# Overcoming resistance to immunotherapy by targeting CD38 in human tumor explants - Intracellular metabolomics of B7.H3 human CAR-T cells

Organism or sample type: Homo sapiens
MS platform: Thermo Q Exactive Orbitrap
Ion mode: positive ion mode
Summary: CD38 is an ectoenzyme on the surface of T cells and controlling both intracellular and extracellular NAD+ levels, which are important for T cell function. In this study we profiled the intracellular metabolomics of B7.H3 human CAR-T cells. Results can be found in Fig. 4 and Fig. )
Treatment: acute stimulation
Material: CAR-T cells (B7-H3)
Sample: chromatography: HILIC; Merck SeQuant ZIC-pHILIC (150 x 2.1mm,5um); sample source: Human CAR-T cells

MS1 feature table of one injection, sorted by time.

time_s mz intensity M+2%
547 203.053 3.8e5 -
547 157.098 3.4e5 -
547 152.082 3.3e5 -
547 170.093 3.1e5 -
547 292.156 3.0e5 -
547 140.118 2.9e5 -
548 234.077 2.3e6 -
548 214.033 3.0e5 -
550 131.053 1.8e6 -
550 179.082 8.8e5 -
550 220.075 4.5e5 -
550 307.027 3.3e5 -
551 323.095 1.4e6 -
551 229.119 1.0e6 -
551 435.159 5.2e5 -
551 345.077 5.1e5 -
551 266.161 3.9e5 -
551 385.136 3.5e5 -
552 316.114 4.3e5 -
552 248.035 3.8e5 -
552 74.060 3.7e5 -
552 426.048 2.9e5 -
553 331.161 3.5e5 -
554 128.954 2.0e6 -
554 146.166 6.6e5 -
554 151.048 6.3e5 -
555 265.112 2.8e6 -
555 122.072 1.1e6 -
555 136.062 9.1e5 -
555 191.041 6.2e5 -
555 130.089 4.4e5 -
555 144.048 3.8e5 -
555 147.030 3.3e5 -
555 130.012 3.3e5 -
557 110.027 2.1e6 -
557 140.082 1.2e6 -
557 185.033 3.8e5 -
557 152.032 3.3e5 -
557 207.124 3.2e5 -
558 101.071 2.8e6 -
